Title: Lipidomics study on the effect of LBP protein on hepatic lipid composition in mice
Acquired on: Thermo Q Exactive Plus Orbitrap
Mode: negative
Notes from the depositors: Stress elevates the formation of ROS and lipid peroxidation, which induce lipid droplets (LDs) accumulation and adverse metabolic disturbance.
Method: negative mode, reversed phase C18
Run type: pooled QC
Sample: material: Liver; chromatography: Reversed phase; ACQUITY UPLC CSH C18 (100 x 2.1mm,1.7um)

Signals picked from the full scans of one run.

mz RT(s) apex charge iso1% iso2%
277.1207 62 4.0e5 - - -
425.0676 62 2.8e5 - - -
450.1887 62 2.6e5 - - -
717.0852 62 2.5e5 - - -
248.0770 62 2.2e5 - - -
214.1431 62 1.8e5 - - -
796.1802 62 1.8e5 - - -
502.9804 62 1.7e5 - - -
275.9542 62 1.4e5 - - -
201.0362 63 5.8e5 - - -
359.9151 63 2.7e5 - - -
511.8628 63 2.6e5 - - -
427.9023 63 2.3e5 - - -
579.8507 63 2.1e5 - - -
495.8894 63 1.9e5 - - -
434.9936 63 1.7e5 - - -
308.9586 63 1.6e5 - - -
515.0989 63 1.3e5 - - -
213.1114 63 1.2e5 - - -
329.1219 63 1.1e5 - - -
450.2219 63 1.0e5 - - -
443.8763 64 2.5e5 - - -
251.9932 64 2.1e5 - - -
213.0475 64 1.4e5 - - -
586.8018 64 1.2e5 - - -
434.8525 64 1.0e5 - - -
224.9975 64 1.0e5 - - -
215.0196 64 1.0e5 - - -
706.9812 64 1.0e5 - - -
611.7989 64 1.0e5 - - -
502.8401 64 8.9e4 - - -
518.9546 64 8.0e4 - - -
754.7243 64 7.8e4 - - -
282.9046 64 7.2e4 - - -
242.1744 66 7.0e5 - - -
348.8934 66 4.9e5 - - -
364.8672 66 4.4e5 - - -
280.9064 66 4.3e5 - - -
264.9327 66 4.0e5 - - -
516.8152 66 3.9e5 - - -
332.9196 66 2.6e5 - - -
416.8806 66 2.6e5 - - -
584.8031 66 2.5e5 - - -
532.7892 66 2.4e5 - - -
484.8677 66 2.2e5 - - -
652.7903 66 1.5e5 - - -
679.7854 66 1.2e5 - - -
366.8655 66 1.1e5 - - -
374.2639 66 1.0e5 - - -
544.8677 66 9.8e4 - - -
533.3087 67 6.2e5 1 30 -
432.8544 67 3.5e5 - - -
448.8283 67 3.5e5 - - -
500.8416 67 3.3e5 - - -
491.2385 67 2.9e5 - - -
577.3353 67 2.4e5 1 43 -
668.7639 67 2.4e5 - - -
217.0101 67 2.1e5 - - -
380.8411 67 1.9e5 - - -
568.8292 67 1.7e5 - - -
684.7377 67 1.6e5 - - -
476.8807 67 1.3e5 - - -
534.7875 67 1.2e5 - - -
408.8936 67 1.1e5 - - -
450.8265 67 1.1e5 - - -
464.8020 67 1.1e5 - - -
492.8544 67 1.0e5 - - -
700.7110 67 8.8e4 - - -
628.8288 67 8.2e4 - - -
720.7764 67 7.9e4 - - -
686.7364 67 7.1e4 - - -
329.2313 68 1.5e5 - - -
223.1322 68 1.4e5 - - -
488.2347 68 1.3e5 - - -
392.9197 68 1.3e5 - - -
405.2621 68 1.3e5 - - -
475.2647 68 1.2e5 - - -
241.1429 68 9.2e4 - - -
213.1479 68 7.8e4 - - -
712.7897 68 7.5e4 - - -
559.2254 68 7.4e4 - - -
420.2478 70 8.3e5 1 26 -
407.2777 70 6.3e5 1 31 -
464.2737 70 5.1e5 1 28 -
374.2422 70 5.1e5 1 24 -
451.2673 70 4.8e5 1 23 -
271.0960 70 4.7e5 1 18 -
431.1677 70 2.1e5 - - -
257.1377 70 1.9e5 - - -
752.7247 70 9.9e4 - - -
353.2310 70 9.1e4 - - -
253.1428 70 7.8e4 - - -
324.9326 71 1.3e5 - - -
736.7512 71 1.2e5 - - -
560.8417 71 1.1e5 - - -
393.2258 71 9.8e4 - - -
214.9984 71 9.8e4 - - -
679.3663 71 8.3e4 - - -
395.2413 73 4.5e5 1 22 -
267.1122 73 2.7e5 1 20 -
600.7772 73 2.3e5 - - -
296.8803 73 2.2e5 - - -
646.7725 73 1.2e5 - - -
335.2206 73 9.9e4 - - -
309.1687 74 3.7e5 1 20 -
426.8367 74 1.8e5 - - -
501.3196 74 1.7e5 1 31 -
562.8115 74 1.2e5 - - -
578.7863 74 9.7e4 - - -
681.3815 74 7.9e4 1 57 -
473.2357 74 7.3e4 - - -
239.1271 75 3.3e5 1 15 -
236.1036 75 2.8e5 - - -
297.1510 75 1.5e5 - - -
221.1530 75 1.5e5 - - -
499.3049 75 1.2e5 - - -
257.1740 75 1.1e5 - - -
385.2207 75 1.0e5 - - -
349.1070 75 8.7e4 - - -
474.1952 75 8.6e4 - - -
390.2375 77 1.1e5 - - -
361.1610 77 9.2e4 - - -
410.8630 78 2.7e5 - - -
494.8244 78 1.4e5 - - -
630.7985 78 9.0e4 - - -
333.1331 78 8.4e4 - - -
342.8759 79 1.3e5 - - -
714.7589 79 7.4e4 - - -
361.2360 81 2.6e5 1 20 -
249.1477 81 1.9e5 - - -
258.9151 81 1.3e5 - - -
666.0561 82 6.7e5 1 47 14
311.1665 82 5.8e5 1 21 6
337.2361 82 1.5e5 1 23 -
610.3120 82 1.2e5 1 39 -
643.2857 82 9.0e4 - - -
326.9021 84 2.0e5 - - -
703.2464 84 1.4e5 1 54 -
275.1670 84 1.1e5 - - -
586.3119 85 6.1e5 1 29 7
318.7350 85 4.3e5 - - -
687.2724 85 1.8e5 1 45 -
247.8078 85 1.6e5 - - -
555.2695 85 1.5e5 - - -
360.2190 85 1.1e5 - - -
531.2692 85 1.1e5 - - -
432.2184 85 1.0e5 - - -
265.1216 85 8.8e4 - - -
249.8060 85 8.6e4 - - -
353.1977 85 7.5e4 - - -
595.2859 86 1.8e5 - - -
546.8375 86 1.5e5 - - -
522.2591 86 1.2e5 - - -
286.9679 86 9.9e4 - - -
614.8245 86 7.1e4 - - -
394.8891 87 2.9e5 - - -
248.9588 87 2.2e5 - - -
478.8502 87 1.6e5 - - -
316.9457 87 1.5e5 - - -
462.8765 87 1.3e5 - - -
456.8591 87 1.0e5 - - -
524.8459 87 1.0e5 - - -
440.8850 87 1.0e5 - - -
540.8199 87 8.4e4 - - -
500.3643 87 7.3e4 - - -
530.8631 87 7.1e4 - - -
498.2595 89 5.5e5 1 32 -
218.9804 89 2.6e5 - - -
566.2474 89 1.2e5 - - -
372.8985 89 9.1e4 - - -
345.1472 89 7.5e4 - - -
562.3116 90 9.1e5 1 35 5
386.2343 90 6.2e5 1 25 -
410.2341 90 3.8e5 1 28 -
317.2098 90 1.5e5 - - -
215.0199 90 1.1e5 - - -
894.2311 90 1.1e5 - - -
316.2552 90 1.0e5 - - -
816.2883 90 9.8e4 - - -
630.2992 90 7.2e4 - - -
361.1627 90 7.0e4 - - -
325.1819 91 9.6e5 1 16 -
696.2878 91 5.0e5 1 43 16
748.3010 91 3.6e5 1 34 -
764.2751 91 3.5e5 1 48 -
247.1684 91 2.0e5 - - -
832.2624 91 1.9e5 - - -
826.2437 91 1.4e5 - - -
810.2703 91 1.4e5 - - -
214.9958 91 1.2e5 - - -
848.2373 91 1.1e5 - - -
900.2486 91 1.0e5 - - -
780.2474 91 1.0e5 - - -
230.0269 91 9.9e4 - - -
288.9344 91 9.7e4 - - -
507.2690 93 6.4e5 1 31 -
621.2993 93 5.9e5 1 32 -
233.1527 93 4.0e5 1 15 -
283.1893 93 3.7e5 - - -
552.3062 93 3.5e5 1 37 -
742.2833 93 3.0e5 - - -
285.2050 93 1.8e5 - - -
602.2985 93 1.5e5 - - -
664.2892 93 1.1e5 - - -
228.7968 93 8.8e4 - - -
878.2578 93 8.8e4 - - -
456.1841 93 7.1e4 - - -
512.2955 94 6.2e5 - - -
672.2881 94 4.9e5 - - -
608.2360 94 4.6e5 1 29 -
676.2228 94 2.3e5 - - -
1155.6546 94 2.0e5 1 62 -
1091.6044 94 1.7e5 - - -
320.8842 94 1.1e5 - - -
536.2959 94 1.1e5 - - -
660.2494 96 3.9e5 1 48 -
474.2594 96 3.4e5 1 25 -
343.2252 96 3.0e5 - - -
654.2317 96 2.6e5 - - -
578.2985 96 1.9e5 - - -
327.2304 96 1.5e5 - - -
528.3053 97 5.9e5 1 29 -
740.2747 97 3.4e5 - - -
1131.6551 97 3.1e5 1 51 -
802.2428 97 1.5e5 - - -
341.2307 97 1.3e5 - - -
485.3448 97 1.3e5 - - -
1067.6032 99 3.3e5 1 65 -
1107.6551 99 3.2e5 1 49 -
606.2990 99 2.2e5 - - -
722.2187 99 2.2e5 - - -
637.2529 99 2.0e5 - - -
478.2902 99 1.9e5 - - -
704.3368 99 1.7e5 - - -
763.2757 99 1.2e5 - - -
728.2355 99 1.2e5 - - -
412.2499 99 9.6e4 - - -
1043.6051 100 5.4e5 1 59 -
724.3010 100 4.8e5 1 27 -
584.2365 100 4.3e5 - - -
718.2839 100 4.2e5 1 43 -
694.2842 100 4.1e5 1 38 -
1025.5570 100 2.5e5 - - -
1083.6562 100 2.2e5 1 61 -
652.2230 100 2.1e5 - - -
714.1913 100 1.9e5 - - -
786.2704 100 1.8e5 - - -
554.2988 100 1.6e5 - - -
287.2207 100 1.4e5 - - -
600.1997 100 1.2e5 - - -
710.2563 100 1.2e5 - - -
640.2898 100 9.8e4 - - -
319.2255 101 8.8e5 1 29 -
504.3060 101 8.5e5 1 23 -
552.2694 101 7.9e5 1 38 -
1019.6046 101 5.6e5 1 70 -
648.2884 101 4.9e5 1 35 -
680.3385 101 2.9e5 - - -
301.5396 101 2.8e5 - - -
716.2746 101 2.7e5 - - -
1001.5590 101 2.4e5 - - -
518.2463 101 2.0e5 - - -
267.1948 101 1.4e5 - - -
608.3535 101 1.2e5 - - -
280.9363 101 1.2e5 - - -
339.1974 103 8.0e5 - - -
440.2414 103 4.7e5 1 29 -
630.2327 103 4.4e5 - - -
303.2307 103 2.5e5 - - -
830.2576 103 1.7e5 - - -
1023.5385 103 1.6e5 - - -
1087.5908 103 1.5e5 - - -
784.2613 103 1.4e5 - - -
792.2885 103 9.6e4 - - -
636.2499 104 6.5e5 - - -
704.2360 104 2.3e5 - - -
616.2894 104 1.9e5 - - -
768.2881 104 1.9e5 - - -
778.2444 104 1.4e5 - - -
1045.6144 104 1.4e5 - - -
303.1978 104 1.0e5 - - -
700.3018 105 6.3e5 1 25 -
762.2719 105 2.4e5 - - -
327.2154 105 1.6e5 - - -
496.2647 105 1.3e5 - - -
674.2190 105 1.1e5 - - -
597.3013 106 9.4e5 1 35 -
544.2629 106 8.2e5 1 33 -
528.2696 106 7.8e5 1 29 -
526.3119 106 5.2e5 1 27 -
698.2193 106 3.1e5 - - -
340.2007 106 1.8e5 - - -
766.2059 106 1.5e5 - - -
560.2350 106 1.4e5 - - -
250.1428 106 1.3e5 - - -
592.3229 106 1.0e5 - - -
613.2536 106 9.0e4 - - -
510.2884 108 3.8e5 - - -
615.3427 108 2.7e5 - - -
201.0749 108 9.4e4 - - -
503.1589 108 8.9e4 - - -
367.1029 108 8.9e4 - - -
504.2702 109 4.0e5 1 31 -
530.3215 109 1.2e5 - - -
217.0279 109 9.1e4 - - -
680.2364 109 7.7e4 - - -
658.3294 111 4.8e5 1 34 -
726.3167 111 1.6e5 1 35 -
612.2500 111 1.5e5 - - -
720.2991 111 1.2e5 - - -
248.8980 111 1.1e5 - - -
525.3616 111 7.7e4 - - -
258.9141 111 7.4e4 - - -
594.2763 112 1.0e5 - - -
462.2654 112 1.0e5 - - -
388.8711 112 9.4e4 - - -
794.3038 112 7.4e4 - - -
526.2896 113 9.1e5 - - -
318.7349 113 5.7e5 - - -
552.3271 113 3.7e5 1 32 -
306.9352 113 1.5e5 - - -
293.2101 113 1.5e5 - - -
617.1512 113 7.3e4 - - -
242.9415 115 5.3e5 - - -
316.9454 115 1.9e5 - - -
372.8985 115 1.8e5 - - -
326.9013 115 1.4e5 - - -
288.9344 115 1.3e5 - - -
508.8725 115 1.2e5 - - -
462.8760 115 1.2e5 - - -
514.8895 115 8.5e4 - - -
438.2596 115 8.1e4 - - -
239.9010 115 7.9e4 - - -
243.1947 115 7.3e4 - - -
489.2741 116 7.3e5 1 28 7
378.9155 116 3.9e5 - - -
473.2789 116 3.1e5 1 30 -
248.9587 116 2.2e5 - - -
446.9026 116 1.7e5 - - -
440.8856 116 1.6e5 - - -
247.8078 116 1.6e5 - - -
585.3005 116 1.6e5 - - -
570.2773 116 1.1e5 - - -
456.8586 116 1.1e5 - - -
384.9326 116 1.1e5 - - -
254.9149 116 7.6e4 - - -
349.8722 116 7.5e4 - - -
524.8455 116 7.2e4 - - -
215.0200 117 1.2e5 - - -
554.2845 119 3.7e5 - - -
464.2748 119 3.0e5 - - -
616.3579 119 2.3e5 1 43 -
608.3530 119 2.2e5 - - -
203.0582 119 8.8e4 - - -
754.2425 120 2.1e5 - - -
708.2389 120 1.9e5 - - -
660.2777 120 1.8e5 - - -
874.2458 120 1.8e5 - - -
812.2760 120 1.6e5 - - -
822.2312 120 1.5e5 - - -
556.3135 120 1.5e5 - - -
204.9548 120 9.7e4 - - -
703.3195 120 8.4e4 - - -
738.2715 121 8.7e5 1 42 -
624.2880 121 7.2e5 1 18 -
744.2880 121 6.0e5 - - -
592.2897 121 4.6e5 1 23 -
269.2102 121 4.4e5 1 17 -
692.2746 121 4.3e5 - - -
686.2555 121 4.2e5 1 43 -
806.2576 121 3.9e5 1 38 -
215.1269 121 2.7e5 - - -
557.3168 121 2.6e5 - - -
654.3064 121 2.5e5 1 55 -
760.2627 121 2.4e5 - - -
532.2958 121 2.3e5 - - -
1233.5984 121 2.0e5 1 72 -
666.2709 121 1.5e5 - - -
682.2559 121 1.5e5 - - -
446.0849 121 1.4e5 - - -
722.2943 121 1.4e5 - - -
764.2872 121 1.1e5 - - -
1103.6440 123 9.2e5 1 71 -
1171.6303 123 4.1e5 1 68 -
511.2868 123 3.4e5 - - -
1165.6132 123 2.3e5 - - -
624.3476 123 2.2e5 - - -
229.1424 123 2.1e5 - - -
512.2912 123 1.9e5 - - -
622.2341 123 1.8e5 - - -
1239.6171 123 1.7e5 - - -
640.2511 123 1.4e5 - - -
528.3055 124 6.4e5 1 44 110
584.3539 124 3.0e5 - - -
1530.9803 124 2.9e5 1 60 -
598.2851 124 2.6e5 - - -
540.5622 124 2.4e5 - - -
594.3378 124 2.4e5 - - -
540.1062 124 2.1e5 - - -
728.4314 124 1.9e5 - - -
